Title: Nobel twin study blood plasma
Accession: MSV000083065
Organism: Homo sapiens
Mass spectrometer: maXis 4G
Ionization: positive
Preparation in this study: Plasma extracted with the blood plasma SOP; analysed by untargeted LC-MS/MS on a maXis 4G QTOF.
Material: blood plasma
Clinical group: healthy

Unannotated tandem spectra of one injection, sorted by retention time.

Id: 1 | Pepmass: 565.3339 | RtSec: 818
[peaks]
[184.074,5]
[281.296,9]
[282.280,81]
[283.284,14]
[299.307,13]
[309.331,15]
[310.309,57]
[311.316,20]
[327.340,8]
[328.342,9]
[563.330,3]
[565.336,100]

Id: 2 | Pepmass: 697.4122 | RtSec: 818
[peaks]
[125.000,15]
[184.074,100]
[697.413,18]

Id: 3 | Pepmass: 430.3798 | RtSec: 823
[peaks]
[136.088,3]
[137.096,3]
[149.096,3]
[163.112,5]
[164.083,12]
[165.091,62]
[166.096,6]
[177.090,3]
[191.107,3]
[205.122,7]
[219.138,3]
[430.380,100]

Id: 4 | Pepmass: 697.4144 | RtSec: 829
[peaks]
[124.999,11]
[184.074,100]
[697.417,22]

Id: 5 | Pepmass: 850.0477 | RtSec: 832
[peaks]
[86.098,12]
[125.001,12]
[146.982,6]
[167.934,7]
[184.073,100]
[185.077,10]
[665.511,10]
[666.525,7]
[667.533,6]
[673.526,7]
[790.523,7]
[807.998,66]
[808.999,16]
[834.596,14]
[835.615,6]
[846.564,8]
[847.505,7]
[850.048,13]

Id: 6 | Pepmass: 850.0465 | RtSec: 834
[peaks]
[86.096,11]
[139.017,6]
[184.074,100]
[185.076,13]
[245.937,14]
[431.967,6]
[665.514,10]
[666.515,11]
[667.526,8]
[789.500,6]
[791.520,7]
[807.998,68]
[808.998,17]
[810.001,11]
[834.592,7]
[847.478,5]
[847.516,6]
[847.628,11]

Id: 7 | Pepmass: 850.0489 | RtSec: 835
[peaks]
[86.095,9]
[123.116,4]
[146.978,5]
[175.985,4]
[184.074,100]
[212.916,5]
[228.812,5]
[247.931,7]
[339.945,6]
[665.507,15]
[667.541,6]
[673.509,7]
[808.000,47]
[808.998,11]
[845.416,4]
[846.615,5]
[847.613,6]

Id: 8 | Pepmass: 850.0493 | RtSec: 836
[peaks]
[86.097,15]
[146.982,14]
[184.074,86]
[185.077,14]
[185.951,7]
[285.008,6]
[305.992,6]
[330.248,6]
[665.509,7]
[667.513,16]
[668.528,6]
[675.983,8]
[789.509,13]
[807.927,6]
[808.000,100]
[809.013,23]
[834.613,6]
[850.055,14]

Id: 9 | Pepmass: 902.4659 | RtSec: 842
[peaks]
[85.104,15]
[91.051,12]
[104.106,21]
[184.072,58]
[246.909,21]
[265.988,14]
[305.206,15]
[305.981,100]
[306.979,27]
[430.088,19]
[463.233,12]
[564.230,12]
[603.536,12]
[633.437,17]
[780.542,12]
[789.502,12]
[898.654,15]
[902.465,82]

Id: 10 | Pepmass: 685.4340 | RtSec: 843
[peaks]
[83.087,8]
[89.060,6]
[159.054,5]
[163.084,13]
[171.014,8]
[184.075,16]
[194.134,5]
[223.101,7]
[255.113,7]
[277.140,6]
[328.098,5]
[429.084,8]
[429.201,6]
[438.187,7]
[506.413,5]
[575.509,5]
[683.608,10]
[685.441,100]

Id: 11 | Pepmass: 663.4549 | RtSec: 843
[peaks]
[101.065,26]
[111.080,23]
[115.963,17]
[128.971,19]
[184.077,25]
[193.128,22]
[327.070,34]
[363.298,28]
[439.201,79]
[494.215,22]
[495.270,100]
[496.270,80]
[551.342,41]
[552.321,18]
[607.398,18]
[614.578,19]
[661.622,18]
[663.451,88]

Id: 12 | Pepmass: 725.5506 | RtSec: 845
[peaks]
[81.072,5]
[86.095,5]
[124.999,8]
[146.983,5]
[184.073,100]
[337.273,12]
[361.274,20]
[364.261,13]
[439.206,6]
[495.268,6]
[542.490,15]
[551.334,5]
[663.458,11]
[664.461,5]
[666.478,7]
[685.440,12]
[686.441,5]
[725.551,21]

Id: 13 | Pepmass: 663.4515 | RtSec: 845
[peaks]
[123.029,18]
[146.916,18]
[183.137,15]
[184.073,32]
[238.089,16]
[251.042,19]
[264.275,15]
[272.117,16]
[327.083,48]
[328.076,15]
[383.137,23]
[439.195,48]
[495.265,100]
[496.266,30]
[607.395,19]
[629.337,15]
[661.465,15]
[663.451,55]

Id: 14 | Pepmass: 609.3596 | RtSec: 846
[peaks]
[124.998,2]
[126.025,2]
[151.148,3]
[193.084,2]
[197.076,3]
[235.091,2]
[239.085,2]
[240.104,2]
[271.116,2]
[272.119,2]
[374.750,2]
[537.269,2]
[537.308,2]
[606.319,2]
[607.338,4]
[607.506,3]
[607.618,2]
[609.359,100]

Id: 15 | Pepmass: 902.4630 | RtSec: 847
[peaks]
[146.979,16]
[184.079,28]
[236.130,9]
[266.998,10]
[275.970,12]
[305.981,100]
[306.980,12]
[313.162,11]
[323.180,10]
[337.169,10]
[505.339,11]
[528.338,10]
[601.498,10]
[730.555,11]
[846.594,11]
[900.500,15]
[900.593,11]
[902.454,58]

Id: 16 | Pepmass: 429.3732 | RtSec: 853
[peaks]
[83.087,10]
[86.095,10]
[119.051,11]
[149.097,27]
[165.090,82]
[167.072,15]
[170.021,12]
[189.130,14]
[191.146,9]
[205.122,18]
[219.134,16]
[255.109,11]
[284.111,9]
[319.181,10]
[363.156,9]
[427.241,29]
[427.306,34]
[429.372,100]

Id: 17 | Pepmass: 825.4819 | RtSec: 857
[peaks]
[86.096,4]
[125.000,6]
[184.074,100]
[185.079,7]
[645.481,4]
[808.579,7]
[810.602,12]
[822.643,4]

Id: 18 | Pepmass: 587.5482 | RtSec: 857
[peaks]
[125.020,5]
[162.996,4]
[165.125,5]
[177.087,5]
[183.066,4]
[199.104,7]
[221.062,4]
[253.104,6]
[269.103,7]
[271.120,7]
[293.169,4]
[299.142,5]
[502.279,5]
[585.286,6]
[585.517,7]
[585.553,6]
[585.834,4]
[587.550,100]

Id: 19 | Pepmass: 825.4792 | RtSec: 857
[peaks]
[146.980,6]
[184.074,100]
[185.079,7]
[808.583,12]
[809.595,5]
[810.602,16]
[811.599,5]

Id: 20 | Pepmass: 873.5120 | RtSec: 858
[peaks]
[167.113,8]
[184.074,76]
[217.959,9]
[293.980,11]
[305.983,18]
[331.288,9]
[457.226,7]
[524.307,11]
[589.506,7]
[691.530,9]
[756.541,9]
[803.540,8]
[809.594,10]
[813.632,12]
[839.518,13]
[854.430,8]
[870.554,8]
[873.525,100]

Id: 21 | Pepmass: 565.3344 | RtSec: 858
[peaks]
[114.070,3]
[125.000,2]
[184.073,4]
[237.113,2]
[253.212,2]
[281.295,5]
[282.278,10]
[283.283,5]
[299.309,3]
[309.147,2]
[309.321,2]
[310.314,20]
[311.309,6]
[327.336,5]
[488.376,2]
[493.256,3]
[563.318,2]
[565.335,100]

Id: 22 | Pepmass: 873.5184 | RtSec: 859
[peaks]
[109.102,7]
[125.002,12]
[167.040,7]
[179.182,8]
[184.072,35]
[207.065,8]
[251.130,7]
[301.055,10]
[305.978,14]
[345.152,8]
[355.092,9]
[371.236,8]
[403.204,8]
[474.244,8]
[478.337,7]
[644.423,7]
[759.572,11]
[873.519,100]

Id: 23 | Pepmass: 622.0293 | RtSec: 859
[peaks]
[209.077,2]
[228.910,2]
[229.921,3]
[243.942,3]
[245.941,4]
[247.933,4]
[267.946,2]
[269.938,2]
[274.930,3]
[287.949,2]
[290.923,3]
[351.960,2]
[393.971,2]
[540.006,10]
[558.021,3]
[602.593,3]
[619.421,2]
[622.029,100]

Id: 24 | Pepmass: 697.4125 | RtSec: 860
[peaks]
[125.000,9]
[184.074,100]
[697.412,52]

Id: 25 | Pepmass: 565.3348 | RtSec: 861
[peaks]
[123.078,3]
[144.101,2]
[189.110,2]
[214.886,2]
[253.163,2]
[281.293,3]
[282.282,12]
[283.280,3]
[309.328,4]
[310.311,17]
[311.315,6]
[315.999,2]
[327.337,4]
[328.335,2]
[360.370,2]
[533.360,2]
[562.861,2]
[565.335,100]

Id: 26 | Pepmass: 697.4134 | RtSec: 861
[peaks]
[86.096,6]
[125.000,9]
[184.073,100]
[697.414,59]

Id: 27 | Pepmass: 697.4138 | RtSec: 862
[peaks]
[86.096,5]
[124.999,12]
[184.074,100]
[693.617,4]
[697.413,79]

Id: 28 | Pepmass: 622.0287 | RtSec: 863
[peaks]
[210.919,3]
[227.919,4]
[228.912,3]
[229.921,4]
[245.938,4]
[247.928,3]
[262.251,6]
[267.936,4]
[290.927,4]
[311.947,3]
[413.984,3]
[455.987,5]
[475.997,4]
[477.985,6]
[540.006,12]
[558.013,4]
[619.399,7]
[622.031,100]

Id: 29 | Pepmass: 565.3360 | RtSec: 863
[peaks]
[108.061,2]
[136.083,2]
[139.035,2]
[155.030,5]
[227.087,2]
[280.263,2]
[282.280,12]
[283.280,3]
[309.325,4]
[310.311,16]
[311.307,5]
[312.322,3]
[315.145,3]
[349.959,2]
[473.433,2]
[562.427,2]
[563.440,2]
[565.339,100]

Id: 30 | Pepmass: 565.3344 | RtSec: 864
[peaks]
[157.091,2]
[227.086,3]
[265.095,2]
[277.974,2]
[281.298,4]
[282.281,17]
[283.280,4]
[299.319,2]
[309.329,2]
[310.311,10]
[336.799,2]
[547.532,2]
[562.375,2]
[562.432,2]
[563.255,3]
[563.294,2]
[563.348,3]
[565.335,100]

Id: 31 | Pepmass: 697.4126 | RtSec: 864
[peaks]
[125.000,10]
[184.073,100]
[697.412,66]

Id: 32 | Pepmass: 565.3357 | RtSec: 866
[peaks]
[115.075,2]
[153.135,2]
[184.113,2]
[282.280,12]
[283.278,4]
[300.316,2]
[309.329,2]
[310.309,8]
[311.311,6]
[316.154,2]
[323.158,2]
[328.341,3]
[337.160,2]
[338.200,2]
[351.180,2]
[473.350,2]
[563.371,2]
[565.335,100]

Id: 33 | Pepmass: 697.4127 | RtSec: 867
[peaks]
[125.000,8]
[184.074,100]
[697.414,58]

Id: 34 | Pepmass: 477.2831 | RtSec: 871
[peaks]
[75.040,4]
[89.060,3]
[93.033,4]
[93.068,3]
[114.059,3]
[153.094,3]
[165.094,3]
[179.105,3]
[265.098,3]
[288.159,3]
[337.283,5]
[343.087,3]
[419.245,5]
[451.202,3]
[474.315,3]
[475.265,3]
[475.339,4]
[477.284,100]

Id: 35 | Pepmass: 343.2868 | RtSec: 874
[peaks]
[85.102,17]
[123.045,12]
[137.054,28]
[153.089,11]
[155.012,12]
[181.040,14]
[183.067,12]
[184.075,100]
[185.078,12]
[221.144,14]
[227.995,11]
[236.235,38]
[237.111,13]
[237.244,17]
[264.268,78]
[265.276,16]
[298.183,12]
[341.735,10]

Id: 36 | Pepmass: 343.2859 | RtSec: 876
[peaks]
[82.064,9]
[124.998,14]
[135.119,6]
[137.055,8]
[144.112,8]
[175.084,9]
[184.073,100]
[185.072,8]
[208.201,7]
[211.091,6]
[215.020,7]
[229.111,7]
[236.235,19]
[264.234,10]
[264.268,47]
[288.996,7]
[324.280,10]
[341.136,6]

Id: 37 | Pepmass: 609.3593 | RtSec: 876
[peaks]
[123.046,4]
[125.060,2]
[139.012,3]
[142.940,2]
[144.098,3]
[271.115,3]
[306.265,3]
[315.143,2]
[347.273,3]
[349.195,2]
[452.229,2]
[476.873,2]
[478.257,3]
[537.229,2]
[606.397,3]
[607.326,6]
[607.548,2]
[609.358,100]

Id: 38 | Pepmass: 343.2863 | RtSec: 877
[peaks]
[81.070,11]
[86.093,11]
[99.083,10]
[121.100,10]
[123.115,15]
[125.003,16]
[153.057,9]
[169.084,13]
[184.076,100]
[221.121,12]
[253.116,11]
[254.238,13]
[264.265,41]
[265.275,17]
[284.293,16]
[315.751,12]
[341.155,10]
[343.284,9]

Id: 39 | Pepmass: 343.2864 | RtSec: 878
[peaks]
[82.061,11]
[85.102,11]
[101.070,7]
[125.001,36]
[155.072,17]
[158.003,9]
[176.038,10]
[183.071,10]
[184.074,100]
[184.890,9]
[193.080,9]
[197.073,8]
[205.128,11]
[264.272,43]
[265.278,20]
[327.197,8]
[341.194,12]
[341.358,17]

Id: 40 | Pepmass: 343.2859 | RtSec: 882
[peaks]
[107.085,18]
[125.001,14]
[133.021,13]
[153.075,15]
[177.174,13]
[184.075,92]
[186.082,11]
[204.921,8]
[211.887,14]
[216.922,12]
[243.886,11]
[246.863,10]
[255.236,10]
[256.259,14]
[264.061,10]
[264.267,100]
[265.272,25]
[270.218,8]

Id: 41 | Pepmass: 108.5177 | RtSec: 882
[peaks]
[75.944,4]
[76.944,10]
[77.940,6]
[83.996,6]
[86.944,5]
[88.005,64]
[89.007,9]
[97.011,100]
[97.119,5]
[98.013,68]
[98.998,6]
[100.012,11]
[106.014,22]
[107.010,5]

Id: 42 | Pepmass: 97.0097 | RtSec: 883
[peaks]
[86.506,100]
[88.004,90]
[97.010,74]

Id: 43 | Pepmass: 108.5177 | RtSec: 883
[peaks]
[75.946,8]
[78.999,14]
[79.999,6]
[84.993,9]
[87.008,11]
[88.005,79]
[89.907,7]
[91.940,5]
[93.955,9]
[96.009,12]
[97.010,100]
[97.955,4]
[98.011,66]
[99.065,7]
[100.014,6]
[106.015,69]

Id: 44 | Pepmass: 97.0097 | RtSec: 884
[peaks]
[79.005,12]
[79.938,8]
[79.996,16]
[88.005,56]
[95.014,10]
[97.010,100]

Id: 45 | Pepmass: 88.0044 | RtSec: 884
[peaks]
[79.000,40]
[80.944,5]
[83.006,6]
[85.007,14]
[86.006,5]
[88.004,100]

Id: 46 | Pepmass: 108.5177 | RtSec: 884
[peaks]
[78.998,4]
[79.997,8]
[80.939,4]
[87.005,11]
[88.004,37]
[93.003,5]
[96.010,14]
[97.010,61]
[98.013,100]
[98.959,9]
[100.007,5]
[102.861,6]
[106.016,25]

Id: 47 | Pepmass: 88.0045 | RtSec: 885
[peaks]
[76.016,13]
[83.979,10]
[84.944,8]
[88.005,100]

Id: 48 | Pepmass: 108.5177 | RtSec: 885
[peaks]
[76.939,4]
[77.996,8]
[79.000,7]
[84.001,10]
[86.001,5]
[87.005,49]
[88.005,47]
[89.002,12]
[90.948,4]
[96.010,42]
[97.010,38]
[97.887,5]
[98.014,100]
[99.950,5]
[106.014,24]

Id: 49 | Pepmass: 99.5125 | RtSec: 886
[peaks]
[79.000,10]
[87.004,7]
[88.004,61]
[89.002,9]
[97.010,100]
[98.007,29]

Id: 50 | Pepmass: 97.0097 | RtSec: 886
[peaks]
[76.012,12]
[85.003,6]
[87.004,100]
[88.003,59]
[90.002,21]
[94.011,35]
[97.008,30]

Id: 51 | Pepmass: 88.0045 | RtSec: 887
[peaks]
[78.000,64]
[81.937,34]
[85.022,42]
[86.007,100]
[88.005,97]

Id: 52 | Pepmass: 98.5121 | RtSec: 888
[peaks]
[77.998,10]
[82.998,6]
[87.004,100]
[88.005,29]
[88.025,4]
[96.009,90]
[97.010,32]

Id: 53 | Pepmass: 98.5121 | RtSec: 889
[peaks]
[77.999,17]
[82.997,5]
[87.004,100]
[88.005,12]
[88.022,4]
[96.010,90]
[97.010,15]

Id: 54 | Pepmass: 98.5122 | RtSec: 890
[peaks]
[77.999,17]
[87.004,100]
[88.004,6]
[96.009,71]
[97.010,10]

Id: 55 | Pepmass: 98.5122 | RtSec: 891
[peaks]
[77.999,19]
[87.004,100]
[96.009,74]
[97.010,11]

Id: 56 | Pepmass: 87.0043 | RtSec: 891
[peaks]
[85.007,11]
[87.004,100]

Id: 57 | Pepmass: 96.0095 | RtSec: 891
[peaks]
[77.004,9]
[77.997,11]
[80.033,15]
[86.005,63]
[87.004,100]
[90.038,13]
[91.025,12]
[93.020,16]

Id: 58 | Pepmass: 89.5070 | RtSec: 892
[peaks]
[77.999,15]
[87.004,100]

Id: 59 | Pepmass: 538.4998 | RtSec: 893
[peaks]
[218.863,24]
[250.945,19]
[260.810,28]
[321.933,19]
[327.162,22]
[327.818,21]
[336.056,20]
[366.841,18]
[392.794,25]
[401.747,18]
[491.667,24]
[495.782,21]
[498.494,100]
[498.688,18]
[498.993,33]
[507.495,73]
[507.572,24]
[510.005,26]

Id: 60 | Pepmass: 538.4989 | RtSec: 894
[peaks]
[95.011,15]
[218.872,18]
[230.923,14]
[319.929,13]
[386.977,15]
[408.133,19]
[451.493,23]
[457.308,14]
[460.273,15]
[466.770,14]
[482.251,16]
[485.279,16]
[489.699,16]
[498.492,100]
[498.707,19]
[507.499,97]
[525.933,14]
[527.923,14]

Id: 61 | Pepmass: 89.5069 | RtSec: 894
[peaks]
[77.999,17]
[86.006,5]
[87.004,100]
[88.004,5]

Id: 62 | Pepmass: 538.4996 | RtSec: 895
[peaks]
[248.787,11]
[248.917,21]
[250.912,19]
[261.032,9]
[299.936,12]
[321.925,9]
[354.802,11]
[355.734,14]
[383.845,9]
[386.980,10]
[460.217,10]
[481.043,10]
[487.959,13]
[493.130,14]
[498.491,60]
[498.993,13]
[507.498,100]
[532.276,12]

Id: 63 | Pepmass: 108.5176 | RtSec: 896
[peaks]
[77.998,24]
[82.997,4]
[86.006,7]
[87.004,100]
[95.011,7]
[96.009,66]
[99.013,4]
[105.015,11]

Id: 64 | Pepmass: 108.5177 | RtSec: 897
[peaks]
[77.999,18]
[86.007,8]
[87.004,100]
[95.010,7]
[96.010,50]
[105.015,7]

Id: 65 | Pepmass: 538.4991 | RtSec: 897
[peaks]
[134.976,22]
[208.884,22]
[248.913,22]
[274.818,24]
[297.924,20]
[328.865,23]
[363.779,17]
[409.794,21]
[434.139,23]
[451.493,19]
[459.232,20]
[465.788,21]
[474.753,23]
[498.485,100]
[507.491,96]
[507.998,34]
[516.505,54]
[519.008,19]

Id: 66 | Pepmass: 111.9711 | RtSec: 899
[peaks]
[77.999,24]
[78.999,7]
[81.938,15]
[82.996,8]
[87.005,100]
[88.004,17]
[88.023,4]
[90.949,12]
[96.009,24]
[97.010,24]
[99.948,17]
[109.945,6]

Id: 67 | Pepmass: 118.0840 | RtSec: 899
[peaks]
[75.927,10]
[76.933,13]
[88.933,29]
[92.949,7]
[96.010,13]
[96.037,8]
[96.997,13]
[97.933,11]
[98.012,8]
[98.961,12]
[104.017,8]
[106.942,40]
[107.020,29]
[108.013,13]
[113.964,41]
[115.941,11]
[115.961,12]
[118.086,100]

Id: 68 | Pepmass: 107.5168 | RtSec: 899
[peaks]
[77.999,21]
[82.996,5]
[86.006,15]
[87.004,100]
[88.932,7]
[95.012,5]
[96.010,39]

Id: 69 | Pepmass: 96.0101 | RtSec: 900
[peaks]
[77.999,19]
[81.939,5]
[82.996,5]
[86.007,4]
[87.005,100]
[96.009,34]

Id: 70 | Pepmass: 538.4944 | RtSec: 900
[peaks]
[282.886,19]
[340.230,13]
[453.958,14]
[469.756,17]
[472.847,12]
[480.326,13]
[486.826,15]
[489.812,15]
[498.489,42]
[500.975,15]
[507.494,44]
[509.946,16]
[509.999,68]
[510.502,12]
[519.007,100]
[519.486,13]
[527.001,31]
[536.162,14]

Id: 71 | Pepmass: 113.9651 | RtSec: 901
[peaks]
[80.997,4]
[81.014,4]
[87.005,3]
[88.933,3]
[88.955,5]
[89.002,26]
[90.949,43]
[92.950,4]
[97.933,8]
[98.006,20]
[99.008,6]
[100.946,17]
[103.948,4]
[106.965,3]
[107.011,4]
[108.960,9]
[111.969,6]
[113.965,100]

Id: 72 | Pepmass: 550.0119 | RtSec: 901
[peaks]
[113.964,4]
[115.961,22]
[133.969,7]
[508.987,14]
[517.996,7]
[518.508,8]
[525.994,6]
[526.996,100]
[527.498,32]
[527.999,8]
[529.491,5]
[537.506,8]
[538.502,47]
[539.006,13]
[539.507,12]
